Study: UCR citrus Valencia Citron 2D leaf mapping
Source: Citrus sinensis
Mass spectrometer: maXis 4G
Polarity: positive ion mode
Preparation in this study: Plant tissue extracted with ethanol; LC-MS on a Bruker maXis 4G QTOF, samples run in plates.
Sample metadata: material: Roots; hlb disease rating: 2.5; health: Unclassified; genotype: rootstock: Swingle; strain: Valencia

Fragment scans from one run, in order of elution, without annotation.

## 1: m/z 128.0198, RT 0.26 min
strong (>30%): 128.0208
medium (5-30%): 110.0115 82.0133 111.0106 86.9934 111.0253 115.0189
weak (<5%): 119.0174 110.9742

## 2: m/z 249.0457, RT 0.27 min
strong (>30%): 104.1065
medium (5-30%): 105.1115 249.0454 116.0716 247.2035 161.0300
weak (<5%): 129.0046 155.0226 203.1513 225.9402 162.0333 133.0193 175.0202 203.0439 138.0287 139.0238 127.0364 222.0453 118.9892 177.0254 207.0369 204.9782

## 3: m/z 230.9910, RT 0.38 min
strong (>30%): 175.0400 195.1342 148.1142 189.0067 186.1075 146.0686 201.9840 120.0019 140.9828 152.0692 190.9846 113.9603 143.0913 144.9613 171.0661 212.0792 102.0531 153.0648 157.9883 167.9762 229.0519 127.0322

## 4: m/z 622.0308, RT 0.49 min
strong (>30%): 622.0300
medium (5-30%): 540.0092
weak (<5%): 331.9524 413.9776 289.0886 212.9179 204.0655 415.9644 245.9412 269.9391 353.0815 414.9106 618.9642 393.9701 519.9488 171.8396 524.1153 391.9764 125.9934 204.9482 268.9875 332.9291

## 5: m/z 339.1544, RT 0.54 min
strong (>30%): 160.0755 337.1047
medium (5-30%): 161.0834 322.1319 115.0526 279.0873 291.0594 145.0475 243.0447 273.0525 208.9757 277.0630 161.0615 254.1760 159.0231 129.0511 260.0634 299.0375 335.0240 223.0421 292.0172
weak (<5%): 277.1755

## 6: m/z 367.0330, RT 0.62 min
strong (>30%): 234.9891 321.0307 275.0222 216.9759
medium (5-30%): 320.0172 303.0124 276.0164 339.0343 365.0699 273.0316 128.0439 255.0034 319.0428 207.0024 293.0346 164.0695 292.0206 348.1318 244.9906 365.1353 289.0911 172.9616

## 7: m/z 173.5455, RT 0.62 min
strong (>30%): 171.0428
medium (5-30%): 150.0175 169.0305 131.9336 165.0542 133.0158 143.0072 136.9840 157.0266
weak (<5%): 171.0028

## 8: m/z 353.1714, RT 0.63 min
strong (>30%): 160.0769
medium (5-30%): 322.1307 148.0739 310.1250 263.0465 184.9484 341.0790 245.0374 171.0720 191.1185 133.0557 161.0169 323.1401 146.0578 233.0252 269.1943 133.0834 160.0440 173.0438 185.0086 200.0034 320.0446

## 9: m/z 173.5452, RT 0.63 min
strong (>30%): 171.0435
medium (5-30%): 162.0391 137.0285 125.0012 150.0222 159.0002 84.9622 110.9782 146.9622 129.0186
weak (<5%): 132.9639

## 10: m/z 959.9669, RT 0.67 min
strong (>30%): 959.9729 922.0068
medium (5-30%): 957.9978 431.9477 456.9854 337.1011 320.9731 789.9819 359.9840 753.3714 771.9990 921.9182 489.0027 545.9522 944.0011 680.9731 937.0287 697.9434 302.0887 545.8633 795.3936 143.0015

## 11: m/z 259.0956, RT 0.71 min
strong (>30%): 259.0979
medium (5-30%): 205.0474 203.0696 203.1045 215.0772 234.0307 244.0714 172.0889 251.9276 203.0328 243.0814 217.0856 213.0496 127.0460 157.9725 181.0989 233.9793 215.0368 217.0477 230.0522 198.0599 144.0328

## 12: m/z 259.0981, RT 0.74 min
strong (>30%): 259.0952 229.0489
medium (5-30%): 217.0889 227.0730 144.0600 165.9366 213.0517 244.0822 172.0704 187.0378 242.0511 190.0889
weak (<5%): 227.2833

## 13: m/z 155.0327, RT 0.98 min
strong (>30%): 137.0244 155.0335
medium (5-30%): 138.0248 139.0729 122.0000 131.9669 113.9680

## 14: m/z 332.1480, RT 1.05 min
strong (>30%): 149.0598
medium (5-30%): 121.0279 155.0322 105.0320 213.0648 123.9661 243.0461 286.1012 171.0613 250.9294 302.9975 151.0685 267.9922 215.0245 291.0648 313.0140
weak (<5%): 121.0599 154.9576 183.9937 137.0099

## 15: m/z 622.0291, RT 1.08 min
strong (>30%): 622.0316
medium (5-30%): 540.0069 331.9521 477.9921 243.9466 393.9722 558.0173 413.9749
weak (<5%): 267.9351 248.9144 289.9346 293.0470 179.0739 541.0071 475.9975 244.9230 208.9893 307.9593 329.9585 444.8608 291.9745 572.9478

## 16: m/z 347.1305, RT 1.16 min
strong (>30%): 347.1285
medium (5-30%): 121.0296 345.2362 238.0050 253.0326 282.1049 309.1149 179.0647 243.1214 187.0173 281.0915 282.0002 223.0414 203.0581 205.1189 220.0956 244.1740 285.1100 183.0828 193.0953 313.0581 275.9673

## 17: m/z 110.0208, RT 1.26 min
strong (>30%): 87.0036 96.0092
medium (5-30%): 99.0125 97.0116 106.0159 77.9997 86.0087 108.0164 105.0117 100.0512

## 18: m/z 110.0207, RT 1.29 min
strong (>30%): 87.0050
medium (5-30%): 96.0090 99.0128 97.0777 77.9998 86.0080 108.0102 101.0868

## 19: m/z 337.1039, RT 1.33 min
strong (>30%): 337.1067
medium (5-30%): 147.0456 119.0521 196.0760 190.0575 234.0636 243.0846 320.2919 76.0286 120.0815 113.9624 222.0399 256.0349 290.0625 146.0590 335.0851 175.9983 182.0328 167.0748 295.0583 186.9950 147.0231

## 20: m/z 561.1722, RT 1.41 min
strong (>30%): 205.0980 188.0706
medium (5-30%): 146.0600 206.1006 189.0743 147.0453 159.0886
weak (<5%): 144.0807 148.0478 249.1261 132.0792 142.0681 267.1327 392.9917 190.0794 97.0299 169.0535 130.0670 147.0668 115.0557 265.0399 118.0652

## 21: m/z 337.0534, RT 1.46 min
strong (>30%): 337.0535
medium (5-30%): 147.0439 181.0121
weak (<5%): 293.0759 145.0599 198.0116 249.1790 291.1429 157.1048 176.0680 241.1066 335.1272 267.0015 248.9834 317.1745 323.1345 105.0351 126.8942 151.0575 203.0610 321.0297 136.0766

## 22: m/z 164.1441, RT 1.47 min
strong (>30%): 164.1453
medium (5-30%): 105.0708 117.0878 118.9450 121.1004
weak (<5%): 107.0865

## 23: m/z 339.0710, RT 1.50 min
strong (>30%): 147.0447 337.0531
medium (5-30%): 119.0492 337.1058 148.0474
weak (<5%): 337.0164 87.9956 127.0381 190.0395 172.1155 176.0716 193.0455 269.0785 261.0372 321.0564 259.1200 234.9893 319.0591 198.1092 229.1009 292.0251 295.1165

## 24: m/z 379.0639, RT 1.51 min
strong (>30%): 379.0616 147.0445
medium (5-30%): 233.0270 169.0265 258.0752
weak (<5%): 218.0818 360.2415 337.0536 361.2418 215.0202 167.0668 234.0348 119.0503 132.0449 120.0640 216.1349 148.0455 187.0237 337.9701 149.0483 248.9878 257.0828

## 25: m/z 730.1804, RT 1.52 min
strong (>30%): 147.0447
medium (5-30%): 357.0771 379.0633 207.0660 177.0565 148.0484 233.0326
weak (<5%): 226.0898 162.0260 159.0551 361.0675 715.1999 358.0933 698.1120 157.0478 439.0774 691.2294 249.0920 259.0162 301.0285 557.0844 175.0340

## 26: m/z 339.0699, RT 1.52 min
strong (>30%): 337.1045 147.0453 337.0521
medium (5-30%): 339.0737 326.0811 177.0558 134.9742 243.0635 148.0487 161.0803 161.0261 120.0158 211.0209 116.0625 244.0826 330.9506 176.1228 233.0374 322.0711 119.0498 190.0863 297.0643

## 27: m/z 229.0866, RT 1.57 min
strong (>30%): 229.0893
medium (5-30%): 175.0398 147.0407 201.0595 204.9665 115.0429 211.0616 209.0271 155.0295 214.0611 156.0636 159.9684
weak (<5%): 111.0746 119.0481 163.9641 127.0384 149.0416 218.0893 152.0735 185.0610 207.0435 83.0852

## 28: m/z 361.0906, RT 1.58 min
strong (>30%): 361.0874
medium (5-30%): 165.0559 147.0431 169.0222 175.1083 215.0468 163.0759 133.0677 141.9165 129.0193 359.1337 171.0697 160.0018 299.1195
weak (<5%): 171.1097 185.1292 311.0789 139.0441 253.9946 301.1385 336.1199 246.1371

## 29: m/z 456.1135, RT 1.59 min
strong (>30%): 208.0596 193.0385
medium (5-30%): 209.0658 147.0461 453.1926 194.0420
weak (<5%): 454.1658 454.2040 273.1332 456.1133 272.1346 163.0371 177.0540 208.0989 370.1222 162.0910 175.0036 211.0221 236.9901 255.0975 278.0176 119.0773

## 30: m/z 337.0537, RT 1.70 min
strong (>30%): 337.0540 147.0449
medium (5-30%): 204.0706 119.0500 175.0436 196.0694 95.0795 207.0466 207.0775 295.7531 315.8571 91.0534 153.0574 211.9807 287.9004 186.0574 193.0486
weak (<5%): 151.0635 159.1170 198.0711 318.0803 156.0613

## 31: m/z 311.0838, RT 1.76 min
strong (>30%): 279.0638
medium (5-30%): 105.0347 193.0489 297.0794 219.0158 237.0325 129.0523 85.0286 288.0633 98.9754 231.1015 143.0122 149.0600 238.0306 248.9984 251.9947 298.0733 203.0239
weak (<5%): 291.0248 285.0255 83.0534 239.0317

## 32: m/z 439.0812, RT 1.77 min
strong (>30%): 439.0850 192.0660 207.0646 175.0406 274.0726
medium (5-30%): 233.0235 193.0724 436.1951 276.1216 127.1092 278.1072 190.0891 229.0439 191.0317 437.1567 257.0544 230.0596 259.0618 243.1029 155.0385 202.1733 259.1440

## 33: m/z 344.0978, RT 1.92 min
strong (>30%): 134.0600
medium (5-30%): 163.0770 344.1005 135.0626 299.0613 189.0929 206.9782 242.0698 235.1264 302.0717 151.0111 299.1502
weak (<5%): 233.0802 245.1127 227.0927 123.0895 169.0890 197.0054 219.0694 234.9852 327.0869 106.0653

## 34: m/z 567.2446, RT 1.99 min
strong (>30%): 567.2410 481.2055
medium (5-30%): 482.2124 283.0977 207.0677 190.0755 564.1993 259.1227 379.1651 144.0992 302.1243 439.1755 133.0497 131.0903 308.0938 324.0313 367.0872 275.0993 565.2977 191.0580 217.1159 503.1032

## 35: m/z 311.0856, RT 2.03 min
strong (>30%): 193.0497 288.0660
medium (5-30%): 292.0819 300.0777 237.0288 203.0263 246.0778 171.0407 291.0397 151.0400 161.0158 273.0286 287.0413 189.0400 119.0849 263.9965 290.0716
weak (<5%): 125.0551 287.9752 297.0566 125.1308 149.0611

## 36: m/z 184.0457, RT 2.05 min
strong (>30%): 159.9673
medium (5-30%): 177.9779 141.9586 145.0359 131.9709 97.0643 165.0233 161.9766 97.9697 99.0781 112.9576 160.9727 166.0931 142.0497

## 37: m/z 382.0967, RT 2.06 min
strong (>30%): 219.0640 261.0773
medium (5-30%): 191.0358 382.0963 85.0263 201.1616 220.0629 203.0341
weak (<5%): 163.0396 217.0803 189.0945 159.0334 313.1505 88.1079 231.0498 238.0669 363.1086 263.0938 344.1175 175.1126 276.0885 162.0179

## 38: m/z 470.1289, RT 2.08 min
strong (>30%): 222.0745
medium (5-30%): 207.0550 223.0806 470.1223 307.1292 191.0826
weak (<5%): 191.0636 325.1534 405.1497 285.0691 131.0460 221.1926 127.0383 224.0816 305.1304 80.9306 208.0570 323.0761 85.0294 452.1754 205.0822 379.1361

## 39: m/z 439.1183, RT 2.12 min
strong (>30%): 219.0641 179.0495 261.0777
medium (5-30%): 220.0677 163.0394 127.0402 141.0473 116.0146 204.1761 144.0572 188.0726 246.1115 144.0156 168.0439 191.0378 305.0829 415.0672 121.0515 235.0921 243.0771 134.0551 315.1941

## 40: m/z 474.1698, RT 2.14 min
strong (>30%): 185.0985 430.1785 474.1694
medium (5-30%): 127.0328 431.1834 203.0703 186.1035 223.0599 472.1575 129.0278 126.0252 187.0422
weak (<5%): 230.0964 432.1794 207.0719 187.0927 128.0361 162.0904 245.0803 171.1199 187.1143 145.0251

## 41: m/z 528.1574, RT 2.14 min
strong (>30%): 222.0767 245.0807
medium (5-30%): 528.1646 203.0704 223.0793 207.0522 175.0371 247.0957
weak (<5%): 246.0822 127.0396 229.0873 217.0839 339.0463 173.0599 224.0795 230.0873 81.0357 208.0560 109.0281 145.0486 205.0876 153.1273

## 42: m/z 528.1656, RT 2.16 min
strong (>30%): 222.0760
medium (5-30%): 528.1618 207.0530 245.0831 223.0816 525.1578 203.0742 525.2325 187.0354 339.0543 286.0779 379.1329 468.1562
weak (<5%): 526.2112 161.0754 249.1104 243.1013 175.0398 247.0853 338.0364 261.9741 366.1571

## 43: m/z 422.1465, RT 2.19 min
strong (>30%): 134.0606 260.0926
medium (5-30%): 242.1182 260.1281 188.0723 176.0702 135.0596 261.0935
weak (<5%): 402.1184 85.0288 153.0160 300.0865 210.0944 270.0786 384.1061 116.0507 420.1354 324.0873 336.0851 261.1304 271.0830 145.0490

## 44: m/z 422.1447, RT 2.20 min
strong (>30%): 134.0603 260.0920
medium (5-30%): 422.1492 261.0955 260.1246 242.1187 135.0638
weak (<5%): 402.1183 188.0706 300.0934 127.0358 85.0288 420.1299 176.0672 116.0484 145.0514 402.1633 134.0266 86.0962 273.1342 263.0944 167.0766

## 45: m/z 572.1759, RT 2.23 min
strong (>30%): 536.1548 229.0692 195.0802
medium (5-30%): 177.0346 554.1591 197.0987 537.1564 131.0495 183.0799 196.0878 203.0546 407.1091 261.0374 181.0656 530.2017 570.1630 306.0781 231.0725 162.0234 231.0403 245.0590 529.1919

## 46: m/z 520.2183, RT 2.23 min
strong (>30%): 207.0660 520.2226
medium (5-30%): 175.0400 121.0656 147.0448 221.1866 208.0652 443.2055 351.1071 152.1098 201.1629 393.2062 119.0527 253.1400 507.4885 489.2122 161.0706 221.0809
weak (<5%): 195.1156 303.1379 393.1644 235.0234

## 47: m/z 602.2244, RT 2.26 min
strong (>30%): 396.1652 602.2269 234.1135 207.0663
medium (5-30%): 397.1671 285.1293 337.1048 249.1152 175.0378 216.1065 276.1219 119.0496 175.0647 151.0791 210.0649 189.0784
weak (<5%): 396.1036 456.1733 177.0529 225.1457 235.1125 136.0753

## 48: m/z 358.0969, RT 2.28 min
strong (>30%): 177.0550 237.0768 219.0644
medium (5-30%): 178.0591 220.0699 149.0259 201.0645 179.0320 179.0615 161.0226 356.0624 254.1926 136.0483 260.8544 109.0300 215.1213
weak (<5%): 135.0433 180.0406 233.0943 279.0600 257.1428 177.0187

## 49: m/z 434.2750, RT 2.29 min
strong (>30%): 151.0394 313.0925
medium (5-30%): 434.2791 169.0514 295.0831 152.0432 153.0437 201.1631 219.1734 382.7433 203.1398 333.7108 296.0880
weak (<5%): 314.0962 121.1009 170.0519 235.1750 161.1324 333.1959 199.1461 353.0459 383.7617

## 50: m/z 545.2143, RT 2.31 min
strong (>30%): 545.2144 207.0656 160.0754
medium (5-30%): 177.1021 175.0398 208.0713 366.1358 383.1613 147.0440 528.1901 119.0488
weak (<5%): 543.2285 162.0351 498.4991 369.1177 351.1101 161.0807 508.0017 543.1368 367.1356 186.0574 477.2088

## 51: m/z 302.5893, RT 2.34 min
strong (>30%): 224.1084 279.0402 298.0768 105.0351 195.0182 98.9738 225.1102 191.0369 200.0487 97.0326
medium (5-30%): 165.0068 287.0423 213.0029 127.0428 176.9937 225.0374 280.0631 261.0260 134.0235 280.1374 293.0989 182.9956

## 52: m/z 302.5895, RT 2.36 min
strong (>30%): 224.1072 105.0344 237.0279 219.0169 281.0865 279.0366 195.0193 298.0826
medium (5-30%): 177.0116 85.0288 176.9752 290.0854 280.0724 275.0939 161.0242 266.0869 225.0634 201.0119 200.0446 262.1326 286.8056 113.0639

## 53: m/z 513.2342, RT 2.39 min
strong (>30%): 247.1338 204.1363 409.1856 222.1489
medium (5-30%): 203.0749 248.1341 229.1179 265.1435 245.0789 263.0888 120.0800 223.1511 218.0809 409.1509 145.0965 391.1800 511.2013 161.1012 200.0671 168.0905 120.0956 189.0884

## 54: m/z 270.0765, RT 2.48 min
strong (>30%): 270.0747
medium (5-30%): 199.0630 227.0583 183.0659 237.0226 255.0620
weak (<5%): 242.0769 265.0249 171.0621 209.1144 251.0777 210.9982 263.9309 136.1202 182.0227 204.9787 193.1938 213.0767 256.0661 251.1864 143.0753 170.0618

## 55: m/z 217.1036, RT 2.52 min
strong (>30%): 121.0647 134.0597
medium (5-30%): 217.1031 122.0683 135.0629 116.0510
weak (<5%): 106.0639 138.0905 103.0519 152.0715 95.0489 91.0560 93.0662 123.1182 109.0693 106.0449 159.1173 197.0164 189.0530 161.0947 139.8142 201.1605

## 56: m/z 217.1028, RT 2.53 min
strong (>30%): 121.0645 134.0603
medium (5-30%): 217.1034 135.0635 122.0684
weak (<5%): 116.0485 91.0475 103.0556 105.0438 93.0729 85.0289 152.0791 119.0579 108.0679 106.0675

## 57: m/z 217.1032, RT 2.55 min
strong (>30%): 134.0607 121.0675
medium (5-30%): 122.0658 134.9979 121.0136 104.0570 183.0808 135.0618 189.0919 199.1472 109.0235 175.0445
weak (<5%): 122.8987

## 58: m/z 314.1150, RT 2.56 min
strong (>30%): 149.0601
medium (5-30%): 95.0465 294.0910 251.0944 291.1089 96.9793 163.0469 210.0863 280.1238 225.0793 171.0524 268.8889 133.0656 237.1304 142.1342 155.0362 170.1621 253.0838 187.0690 270.0911 181.0721 202.9528

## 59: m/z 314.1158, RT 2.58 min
strong (>30%): 149.0595
medium (5-30%): 282.0948 273.0910 274.0927 201.0802 297.0443 150.0555 190.8517 226.0130 255.0838 251.1004 155.0593 97.9882 252.0793 105.0349 124.0885 206.0769 113.9665 116.0048 152.0834 188.0763 148.0462

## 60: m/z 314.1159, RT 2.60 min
strong (>30%): 149.0606 282.0919
medium (5-30%): 303.0602 233.0370 281.0674 242.0955 192.0863 150.0616 81.0367 224.0863 289.0520 248.0938 294.7175 295.0954 257.0985 259.1101 126.0196 181.0212 267.1137 307.1703 199.1502 219.0869

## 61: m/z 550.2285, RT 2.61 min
strong (>30%): 224.1069 242.1178 105.0338
medium (5-30%): 225.1116 243.1246 404.1641
weak (<5%): 213.0888 511.1961 405.1749 224.0692 203.0721 226.1139 85.0284 170.0698 219.1726 224.0430 526.9972 97.0284 547.2147 135.0802 415.1646 548.1700

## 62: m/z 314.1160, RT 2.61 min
strong (>30%): 149.0611
medium (5-30%): 105.0353 271.1016 186.0386 178.0334 305.1148 209.9898 227.0545 282.9391 211.0779 108.9651 199.0675 165.0744 198.0631 150.0555 200.0655 304.0953 189.1110 169.0737 147.0462 189.0746 159.0812

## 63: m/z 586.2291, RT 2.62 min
strong (>30%): 586.2311 380.1720
medium (5-30%): 207.0655 218.1180 175.0393 381.1739 174.0930
weak (<5%): 228.1025 382.1706 208.0684 147.0440 219.1195 200.1071 216.1035 584.1830 336.1435 344.1468 380.1011 381.1289 219.1009 280.1319 145.0468
